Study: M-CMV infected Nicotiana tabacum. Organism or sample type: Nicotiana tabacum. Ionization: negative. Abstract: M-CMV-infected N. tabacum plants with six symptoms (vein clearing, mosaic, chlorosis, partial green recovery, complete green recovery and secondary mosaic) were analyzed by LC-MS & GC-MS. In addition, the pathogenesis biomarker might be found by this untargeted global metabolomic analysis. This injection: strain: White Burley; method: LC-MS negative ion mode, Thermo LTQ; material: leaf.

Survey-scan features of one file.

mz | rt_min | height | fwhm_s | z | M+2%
411.2 | 3.21 | 6.6e2 | 6 | - | -
597.2 | 3.21 | 5.7e2 | 8 | - | -
473.1 | 3.21 | 5.1e2 | 3 | - | -
718.4 | 3.21 | 5.1e2 | 5 | - | -
451.3 | 3.22 | 2.9e3 | 2 | 1 | -
236.9 | 3.22 | 1.8e3 | 4 | - | -
313.2 | 3.22 | 1.1e3 | 3 | - | -
765.1 | 3.22 | 1.0e3 | 5 | - | -
344.4 | 3.22 | 9.3e2 | 3 | - | -
685.4 | 3.22 | 7.5e2 | 3 | - | -
272.2 | 3.22 | 6.7e2 | 4 | - | -
444.3 | 3.23 | 3.8e3 | 4 | 1 | -
398.9 | 3.23 | 1.6e3 | 2 | - | -
401.2 | 3.23 | 9.7e2 | 4 | - | -
467.4 | 3.23 | 9.2e2 | 3 | - | -
400.2 | 3.23 | 5.6e2 | 10 | - | -
330.3 | 3.24 | 1.0e3 | 3 | - | -
693.3 | 3.24 | 9.6e2 | 4 | - | -
334.4 | 3.24 | 6.5e2 | 4 | - | -
349.3 | 3.24 | 5.9e2 | 5 | - | -
571.1 | 3.25 | 2.6e3 | 4 | 1 | -
315.1 | 3.25 | 1.9e3 | 2 | - | -
573.1 | 3.25 | 1.7e3 | 3 | 1 | -
657.4 | 3.25 | 1.6e3 | 2 | 1 | -
557.2 | 3.25 | 1.1e3 | 5 | - | -
486.4 | 3.25 | 9.7e2 | 4 | - | -
720.6 | 3.25 | 6.0e2 | 4 | - | -
337.2 | 3.25 | 5.2e2 | 3 | - | -
387.2 | 3.25 | 1.7e3 | 4 | - | -
523.3 | 3.25 | 6.7e2 | 3 | - | -
615.2 | 3.25 | 6.0e2 | 3 | - | -
618.5 | 3.25 | 5.2e2 | 4 | - | -
731.0 | 3.26 | 2.3e3 | 2 | 1 | 18
456.5 | 3.26 | 9.5e2 | 4 | - | -
278.4 | 3.26 | 5.5e2 | 7 | - | -
459.3 | 3.26 | 5.1e2 | 8 | - | -
373.1 | 3.27 | 1.1e3 | 4 | 1 | -
501.9 | 3.27 | 7.4e2 | 3 | 1 | -
703.4 | 3.27 | 5.5e2 | 9 | 1 | -
127.0 | 3.28 | 2.8e3 | 87 | - | -
176.2 | 3.28 | 6.4e2 | 10 | - | -
579.3 | 3.28 | 5.6e2 | 15 | - | -
871.5 | 3.28 | 5.5e2 | 5 | - | -
412.4 | 3.28 | 5.4e2 | 4 | - | -
482.4 | 3.29 | 1.7e3 | 3 | 1 | -
577.5 | 3.29 | 7.2e2 | 3 | - | -
730.2 | 3.29 | 6.4e2 | 4 | - | -
367.5 | 3.29 | 6.1e2 | 5 | - | -
511.6 | 3.29 | 6.1e2 | 3 | - | -
577.3 | 3.29 | 7.0e2 | 3 | - | -
174.1 | 3.29 | 6.7e2 | 4 | - | -
353.2 | 3.29 | 6.5e2 | 4 | - | -
478.4 | 3.29 | 5.4e2 | 10 | - | -
508.4 | 3.29 | 5.2e2 | 6 | - | -
254.2 | 3.30 | 1.9e3 | 8 | - | -
475.3 | 3.30 | 1.7e3 | 3 | - | -
259.1 | 3.30 | 1.4e3 | 5 | - | -
519.1 | 3.30 | 1.2e3 | 5 | - | -
425.2 | 3.30 | 7.2e2 | 2 | - | -
558.4 | 3.30 | 6.7e2 | 8 | - | -
350.4 | 3.30 | 6.6e2 | 7 | - | -
642.5 | 3.30 | 6.4e2 | 9 | 1 | -
383.2 | 3.30 | 6.0e2 | 5 | - | -
527.3 | 3.30 | 5.6e2 | 2 | - | -
529.5 | 3.30 | 5.4e2 | 5 | - | -
380.2 | 3.30 | 5.3e2 | 9 | - | -
417.3 | 3.31 | 1.7e3 | 3 | - | -
344.3 | 3.31 | 1.3e3 | 3 | - | -
518.6 | 3.31 | 1.2e3 | 4 | - | -
520.4 | 3.31 | 1.0e3 | 3 | - | -
267.0 | 3.31 | 7.3e2 | 11 | - | -
612.4 | 3.31 | 5.9e2 | 3 | - | -
320.4 | 3.31 | 5.4e2 | 7 | - | -
429.1 | 3.32 | 2.1e3 | 3 | 1 | -
805.4 | 3.32 | 2.0e3 | 3 | 1 | -
381.3 | 3.32 | 1.9e3 | 3 | 1 | -
330.2 | 3.32 | 1.9e3 | 3 | - | -
470.2 | 3.32 | 1.5e3 | 4 | - | -
625.3 | 3.32 | 1.3e3 | 3 | - | -
323.1 | 3.32 | 1.0e3 | 4 | - | -
471.3 | 3.32 | 8.4e2 | 7 | - | -
627.3 | 3.32 | 7.7e2 | 4 | - | -
567.2 | 3.32 | 6.8e2 | 8 | - | -
406.3 | 3.32 | 5.6e2 | 7 | - | -
366.5 | 3.32 | 5.5e2 | 20 | - | -
479.2 | 3.32 | 5.2e2 | 11 | - | -
681.0 | 3.33 | 1.9e3 | 2 | 1 | -
837.4 | 3.33 | 1.5e3 | 3 | 1 | -
559.4 | 3.33 | 1.1e3 | 5 | 1 | -
323.3 | 3.33 | 1.1e3 | 4 | - | -
372.6 | 3.33 | 7.9e2 | 6 | - | -
328.6 | 3.34 | 5.5e2 | 3 | - | -
476.3 | 3.34 | 1.3e3 | 3 | - | -
160.2 | 3.34 | 1.1e3 | 16 | - | -
717.3 | 3.34 | 1.0e3 | 3 | 1 | -
580.3 | 3.34 | 7.0e2 | 3 | - | -
319.6 | 3.34 | 6.7e2 | 11 | - | -
821.3 | 3.35 | 3.2e3 | 2 | 1 | 27
415.3 | 3.35 | 1.3e3 | 4 | 1 | -
712.5 | 3.35 | 8.2e2 | 2 | - | -
437.3 | 3.35 | 5.4e2 | 12 | - | -
236.8 | 3.36 | 1.4e3 | 22 | - | -
416.5 | 3.36 | 9.5e2 | 6 | - | -
441.2 | 3.36 | 7.8e2 | 3 | - | -
450.4 | 3.36 | 7.1e2 | 3 | - | -
216.4 | 3.36 | 6.2e2 | 4 | - | -
321.0 | 3.36 | 5.8e2 | 7 | - | -
417.3 | 3.37 | 3.4e3 | 2 | 1 | 29
341.2 | 3.37 | 2.0e3 | 3 | 1 | -
197.1 | 3.37 | 1.6e3 | 7 | - | -
208.1 | 3.37 | 1.0e3 | 17 | - | -
356.3 | 3.37 | 6.7e2 | 9 | - | -
258.4 | 3.37 | 6.5e2 | 10 | - | -
420.7 | 3.37 | 5.2e2 | 4 | - | -
521.0 | 3.38 | 2.5e3 | 3 | - | -
249.1 | 3.38 | 2.2e3 | 5 | - | -
314.2 | 3.38 | 1.7e3 | 3 | - | -
250.9 | 3.38 | 1.5e3 | 10 | - | -
111.1 | 3.38 | 1.4e3 | 6 | - | -
392.3 | 3.38 | 1.3e3 | 4 | - | -
743.3 | 3.38 | 6.0e2 | 7 | - | -
447.2 | 3.38 | 5.3e2 | 15 | - | -
431.1 | 3.39 | 4.3e3 | 2 | 1 | 11
385.2 | 3.39 | 1.3e3 | 3 | 1 | -
398.7 | 3.39 | 5.6e2 | 7 | - | -
389.4 | 3.39 | 5.6e2 | 5 | - | -
187.1 | 3.40 | 2.3e3 | 9 | - | -
372.3 | 3.40 | 6.1e2 | 13 | - | -
592.6 | 3.40 | 5.7e2 | 6 | - | -
223.0 | 3.40 | 1.5e3 | 6 | - | -
685.2 | 3.40 | 1.4e3 | 2 | 1 | -
391.3 | 3.40 | 8.2e2 | 5 | - | -
345.3 | 3.40 | 7.4e2 | 7 | - | -
240.1 | 3.40 | 5.7e2 | 5 | - | -
306.2 | 3.40 | 5.4e2 | 8 | - | -
312.5 | 3.40 | 5.3e2 | 2 | - | -
178.3 | 3.41 | 1.5e3 | 4 | - | -
282.6 | 3.42 | 1.8e3 | 3 | - | -
300.2 | 3.42 | 1.2e3 | 5 | - | -
224.3 | 3.42 | 9.0e2 | 16 | - | -
819.2 | 3.43 | 1.1e3 | 3 | 1 | -
488.4 | 3.43 | 7.6e2 | 10 | - | -
444.2 | 3.44 | 2.1e3 | 3 | 1 | -
220.2 | 3.44 | 1.1e3 | 4 | - | -
428.4 | 3.44 | 9.0e2 | 8 | - | -
439.4 | 3.44 | 7.3e2 | 5 | - | -
509.2 | 3.44 | 5.3e2 | 4 | - | -
346.4 | 3.44 | 5.3e2 | 4 | - | -
243.0 | 3.45 | 3.8e3 | 3 | - | -
245.0 | 3.45 | 3.2e3 | 3 | 1 | -
263.2 | 3.45 | 2.4e3 | 2 | - | -
569.3 | 3.45 | 1.0e3 | 4 | - | -
326.3 | 3.45 | 8.5e2 | 10 | - | -
403.2 | 3.45 | 6.8e2 | 12 | - | -
204.1 | 3.45 | 6.2e2 | 9 | - | -
570.2 | 3.45 | 6.2e2 | 6 | - | -
619.3 | 3.45 | 5.7e2 | 4 | - | -
534.3 | 3.45 | 5.5e2 | 6 | - | -
531.3 | 3.45 | 5.3e2 | 6 | 1 | -
454.3 | 3.45 | 1.7e3 | 3 | - | -
314.2 | 3.45 | 1.7e3 | 5 | - | -
275.0 | 3.45 | 7.1e2 | 10 | - | -
421.3 | 3.45 | 6.5e2 | 10 | - | -
670.2 | 3.45 | 5.3e2 | 5 | - | -
90.3 | 3.46 | 2.9e3 | 15 | - | -
402.1 | 3.46 | 1.3e3 | 4 | - | -
477.2 | 3.46 | 1.1e3 | 3 | - | -
331.1 | 3.46 | 8.4e2 | 12 | - | -
518.1 | 3.46 | 8.2e2 | 4 | - | -
523.3 | 3.46 | 7.2e2 | 4 | - | -
258.8 | 3.46 | 7.0e2 | 6 | - | -
393.3 | 3.46 | 6.9e2 | 7 | - | -
814.1 | 3.46 | 6.8e2 | 2 | - | -
598.2 | 3.46 | 6.6e2 | 2 | - | -
453.3 | 3.46 | 5.6e2 | 4 | - | -
221.0 | 3.47 | 1.5e3 | 4 | - | -
404.2 | 3.47 | 8.1e2 | 4 | - | -
365.2 | 3.47 | 6.3e2 | 5 | - | -
954.3 | 3.47 | 6.2e2 | 3 | - | -
259.0 | 3.47 | 5.6e2 | 15 | - | -
252.0 | 3.48 | 2.4e3 | 3 | - | -
417.2 | 3.48 | 1.9e3 | 3 | - | -
250.9 | 3.48 | 1.2e3 | 3 | - | -
330.3 | 3.48 | 8.3e2 | 4 | - | -
389.0 | 3.48 | 6.3e2 | 19 | - | -
353.2 | 3.48 | 5.8e2 | 9 | - | -
196.1 | 3.48 | 5.6e2 | 16 | - | -
142.2 | 3.49 | 3.6e3 | 3 | - | -
141.1 | 3.49 | 1.3e3 | 58 | - | -
462.3 | 3.49 | 1.2e3 | 3 | - | -
709.4 | 3.49 | 8.8e2 | 5 | 1 | -
317.0 | 3.49 | 7.5e2 | 4 | - | -
514.4 | 3.49 | 7.2e2 | 4 | - | -
543.5 | 3.49 | 5.7e2 | 8 | - | -
463.3 | 3.50 | 1.2e3 | 4 | 1 | -
560.8 | 3.50 | 1.2e3 | 4 | - | -
577.2 | 3.50 | 7.3e2 | 7 | - | -
407.1 | 3.50 | 7.1e2 | 5 | - | -
627.5 | 3.50 | 6.8e2 | 7 | - | -
541.2 | 3.50 | 6.3e2 | 5 | - | -
582.1 | 3.50 | 5.8e2 | 3 | - | -
461.3 | 3.50 | 5.6e2 | 9 | - | -
354.9 | 3.50 | 3.7e3 | 2 | 1 | -
357.2 | 3.50 | 1.2e3 | 4 | - | -
600.5 | 3.50 | 9.5e2 | 3 | - | -
565.0 | 3.50 | 7.2e2 | 5 | - | -
337.1 | 3.50 | 6.9e2 | 5 | - | -
462.5 | 3.50 | 6.8e2 | 6 | - | -
525.4 | 3.50 | 6.4e2 | 4 | - | -
395.2 | 3.50 | 6.2e2 | 5 | - | -
539.2 | 3.50 | 5.1e2 | 10 | - | -
601.1 | 3.51 | 1.3e3 | 3 | 1 | -
307.2 | 3.51 | 1.1e3 | 7 | - | -
311.2 | 3.51 | 9.3e2 | 6 | - | -
295.2 | 3.51 | 9.2e2 | 6 | - | -
587.4 | 3.51 | 8.6e2 | 4 | 1 | -
380.1 | 3.51 | 6.3e2 | 5 | - | -
560.5 | 3.51 | 5.2e2 | 11 | - | -
549.3 | 3.52 | 3.7e3 | 3 | 1 | 16
517.3 | 3.52 | 2.3e3 | 2 | - | -
612.2 | 3.52 | 1.2e3 | 4 | - | -
486.4 | 3.52 | 8.5e2 | 3 | - | -
684.4 | 3.52 | 8.3e2 | 3 | - | -
484.2 | 3.52 | 6.7e2 | 2 | - | -
666.4 | 3.52 | 6.0e2 | 3 | - | -
597.6 | 3.52 | 5.7e2 | 7 | - | -
607.5 | 3.52 | 5.4e2 | 8 | - | -
663.1 | 3.52 | 5.3e2 | 5 | - | -
647.1 | 3.53 | 2.3e3 | 2 | 1 | -
505.3 | 3.53 | 1.0e3 | 5 | - | -
585.2 | 3.53 | 8.0e2 | 4 | - | -
506.4 | 3.53 | 7.0e2 | 6 | - | -
841.1 | 3.53 | 6.3e2 | 4 | - | -
669.3 | 3.53 | 5.9e2 | 2 | - | -
610.4 | 3.53 | 5.6e2 | 6 | - | -
96.3 | 3.54 | 2.9e3 | 2 | - | -
383.1 | 3.54 | 1.7e3 | 2 | - | -
154.2 | 3.54 | 1.5e3 | 3 | - | -
321.2 | 3.54 | 1.1e3 | 2 | - | -
320.0 | 3.54 | 1.1e3 | 4 | - | -
335.1 | 3.54 | 8.7e2 | 3 | - | -
442.4 | 3.54 | 8.2e2 | 5 | - | -
330.3 | 3.54 | 8.1e2 | 3 | - | -
498.3 | 3.54 | 5.7e2 | 7 | - | -
715.6 | 3.54 | 5.5e2 | 9 | - | -
414.3 | 3.54 | 5.4e2 | 3 | - | -
328.3 | 3.55 | 1.9e3 | 3 | - | -
378.3 | 3.55 | 1.2e3 | 2 | - | -
382.4 | 3.55 | 7.5e2 | 7 | - | -
390.9 | 3.55 | 7.5e2 | 8 | - | -
362.2 | 3.55 | 7.1e2 | 3 | - | -
320.5 | 3.55 | 6.9e2 | 3 | - | -
263.2 | 3.55 | 1.4e3 | 2 | - | -
379.2 | 3.55 | 1.1e3 | 5 | - | -
334.3 | 3.55 | 8.6e2 | 8 | - | -
509.5 | 3.55 | 6.9e2 | 9 | - | -
347.0 | 3.55 | 6.4e2 | 3 | - | -
314.4 | 3.56 | 1.7e3 | 4 | - | -
604.5 | 3.56 | 8.5e2 | 3 | - | -
685.2 | 3.56 | 7.3e2 | 4 | - | -
257.2 | 3.56 | 6.6e2 | 8 | - | -
527.3 | 3.56 | 6.2e2 | 6 | - | -
375.2 | 3.56 | 5.8e2 | 16 | - | -
241.1 | 3.57 | 2.1e3 | 3 | - | -
178.3 | 3.57 | 1.3e3 | 4 | - | -
317.6 | 3.57 | 7.1e2 | 8 | - | -
169.1 | 3.58 | 3.2e3 | 2 | - | -
341.3 | 3.58 | 2.3e3 | 4 | - | -
435.3 | 3.58 | 1.3e3 | 3 | 1 | -
286.2 | 3.58 | 9.3e2 | 2 | - | -
355.1 | 3.58 | 7.0e2 | 3 | - | -
431.3 | 3.59 | 2.6e3 | 2 | - | -
507.4 | 3.59 | 1.8e3 | 2 | 1 | -
490.4 | 3.59 | 1.2e3 | 3 | - | -
851.3 | 3.59 | 9.0e2 | 8 | - | -
239.0 | 3.60 | 2.0e3 | 5 | - | -
623.4 | 3.60 | 1.7e3 | 2 | 1 | -
834.6 | 3.60 | 5.3e2 | 3 | - | -
641.1 | 3.60 | 5.2e2 | 4 | - | -
343.3 | 3.60 | 1.8e3 | 6 | - | -
535.3 | 3.60 | 1.2e3 | 4 | - | -
518.5 | 3.60 | 1.1e3 | 3 | - | -
731.2 | 3.60 | 6.8e2 | 5 | - | -
608.6 | 3.60 | 5.9e2 | 6 | - | -
312.4 | 3.60 | 5.8e2 | 4 | - | -
373.1 | 3.61 | 2.4e3 | 3 | 1 | -
857.5 | 3.61 | 9.6e2 | 5 | - | -
421.3 | 3.61 | 7.9e2 | 4 | - | -
680.6 | 3.61 | 7.4e2 | 2 | 1 | -
983.2 | 3.61 | 7.4e2 | 6 | 1 | -
437.1 | 3.61 | 5.8e2 | 3 | - | -
938.5 | 3.61 | 5.8e2 | 3 | - | -
365.3 | 3.62 | 6.0e2 | 3 | - | -
565.4 | 3.63 | 1.3e3 | 3 | 1 | -
471.4 | 3.63 | 8.5e2 | 6 | - | -
267.1 | 3.63 | 8.1e2 | 6 | - | -
456.6 | 3.63 | 7.3e2 | 8 | - | -
286.6 | 3.63 | 5.3e2 | 11 | - | -
228.2 | 3.64 | 3.2e3 | 3 | - | -
413.2 | 3.64 | 2.7e3 | 2 | 1 | -
215.2 | 3.64 | 1.1e3 | 4 | - | -
579.3 | 3.64 | 7.3e2 | 5 | - | -
144.2 | 3.65 | 2.7e3 | 64 | - | -
331.3 | 3.65 | 1.5e3 | 2 | - | -
397.9 | 3.65 | 8.3e2 | 3 | - | -
393.4 | 3.65 | 8.2e2 | 3 | - | -
514.3 | 3.65 | 5.7e2 | 12 | - | -
371.2 | 3.66 | 3.3e3 | 3 | 1 | -
385.3 | 3.66 | 2.1e3 | 3 | 1 | -
855.2 | 3.66 | 1.6e3 | 4 | - | -
542.8 | 3.66 | 1.5e3 | 7 | 1 | -
377.1 | 3.66 | 1.0e3 | 3 | - | -
542.2 | 3.66 | 8.2e2 | 6 | - | -
448.3 | 3.66 | 7.1e2 | 3 | - | -
461.2 | 3.66 | 6.6e2 | 5 | - | -
469.2 | 3.66 | 6.5e2 | 7 | - | -
468.3 | 3.66 | 5.4e2 | 6 | - | -
843.5 | 3.66 | 1.3e3 | 4 | 1 | -
317.3 | 3.66 | 6.9e2 | 5 | - | -
349.3 | 3.66 | 6.3e2 | 21 | - | -
845.5 | 3.66 | 5.7e2 | 4 | - | -
526.3 | 3.66 | 5.6e2 | 9 | - | -
502.2 | 3.66 | 5.4e2 | 7 | - | -
491.3 | 3.67 | 1.3e3 | 6 | - | -
407.4 | 3.67 | 8.8e2 | 3 | - | -
258.4 | 3.67 | 8.0e2 | 5 | - | -
334.4 | 3.67 | 7.6e2 | 6 | - | -
669.5 | 3.67 | 7.1e2 | 2 | - | -
479.2 | 3.67 | 6.4e2 | 6 | - | -
301.2 | 3.68 | 9.7e2 | 3 | - | -
499.3 | 3.68 | 9.3e2 | 3 | - | -
598.1 | 3.68 | 7.8e2 | 4 | - | -
512.3 | 3.68 | 6.1e2 | 8 | - | -
585.3 | 3.68 | 5.7e2 | 7 | - | -
698.3 | 3.69 | 1.6e3 | 4 | 1 | -
820.5 | 3.69 | 1.5e3 | 2 | - | -
420.3 | 3.69 | 1.5e3 | 3 | - | -
399.3 | 3.69 | 1.4e3 | 4 | 1 | -
406.5 | 3.69 | 1.0e3 | 6 | - | -
720.3 | 3.69 | 5.7e2 | 4 | - | -
217.1 | 3.70 | 3.5e3 | 2 | 1 | -
90.2 | 3.70 | 2.4e3 | 5 | - | -
236.4 | 3.70 | 8.3e2 | 12 | - | -
500.3 | 3.70 | 6.2e2 | 8 | - | -
517.3 | 3.71 | 1.7e3 | 3 | - | -
426.3 | 3.71 | 9.8e2 | 3 | - | -
265.0 | 3.71 | 9.4e2 | 5 | - | -
210.2 | 3.71 | 6.0e2 | 9 | - | -
492.4 | 3.71 | 6.7e2 | 8 | - | -
296.6 | 3.72 | 5.9e2 | 4 | - | -
541.2 | 3.72 | 5.3e2 | 13 | - | -
509.5 | 3.73 | 1.3e3 | 2 | - | -
272.8 | 3.73 | 1.0e3 | 22 | - | -
596.2 | 3.73 | 7.5e2 | 6 | - | -
268.1 | 3.73 | 6.7e2 | 5 | - | -
466.6 | 3.73 | 5.5e2 | 7 | - | -
487.3 | 3.73 | 5.2e2 | 8 | - | -
364.5 | 3.74 | 9.8e2 | 4 | - | -
381.2 | 3.74 | 9.6e2 | 4 | - | -
430.6 | 3.74 | 6.1e2 | 3 | - | -
625.3 | 3.75 | 1.0e3 | 5 | - | -
592.5 | 3.75 | 8.2e2 | 4 | - | -
649.6 | 3.75 | 7.0e2 | 7 | - | -
594.5 | 3.75 | 6.4e2 | 5 | - | -
524.4 | 3.75 | 6.1e2 | 9 | - | -
190.1 | 3.75 | 6.0e2 | 23 | - | -
644.9 | 3.75 | 5.7e2 | 5 | - | -
417.3 | 3.75 | 5.6e2 | 4 | - | -
351.1 | 3.75 | 5.1e2 | 10 | - | -
243.1 | 3.76 | 3.6e3 | 5 | - | -
321.1 | 3.76 | 2.9e3 | 3 | - | -
803.4 | 3.76 | 1.9e3 | 3 | 1 | -
253.2 | 3.76 | 1.8e3 | 3 | - | -
160.3 | 3.76 | 1.4e3 | 7 | - | -
595.3 | 3.76 | 1.3e3 | 8 | - | -
379.2 | 3.76 | 1.1e3 | 5 | - | -
323.2 | 3.76 | 8.8e2 | 4 | - | -
703.5 | 3.76 | 8.7e2 | 4 | - | -
317.7 | 3.76 | 7.3e2 | 6 | - | -
224.2 | 3.76 | 6.9e2 | 5 | - | -
403.1 | 3.76 | 5.5e2 | 8 | - | -
316.3 | 3.76 | 1.0e3 | 2 | - | -
429.3 | 3.76 | 1.0e3 | 4 | - | -
405.2 | 3.76 | 7.9e2 | 7 | - | -
357.4 | 3.76 | 7.8e2 | 7 | - | -
593.4 | 3.76 | 6.8e2 | 2 | - | -
468.4 | 3.76 | 6.5e2 | 16 | - | -
90.2 | 3.77 | 2.2e3 | 11 | - | -
337.2 | 3.77 | 1.5e3 | 2 | - | -
938.1 | 3.77 | 1.3e3 | 2 | 1 | -
657.1 | 3.77 | 7.5e2 | 3 | - | -
434.3 | 3.77 | 6.8e2 | 4 | - | -
424.3 | 3.77 | 6.7e2 | 3 | - | -
338.2 | 3.77 | 6.5e2 | 2 | - | -
274.6 | 3.77 | 6.0e2 | 3 | - | -
539.3 | 3.77 | 6.0e2 | 7 | - | -
587.2 | 3.77 | 5.1e2 | 6 | - | -
373.0 | 3.78 | 1.6e3 | 3 | - | -
181.1 | 3.78 | 1.3e3 | 73 | - | -
433.4 | 3.78 | 9.0e2 | 2 | - | -
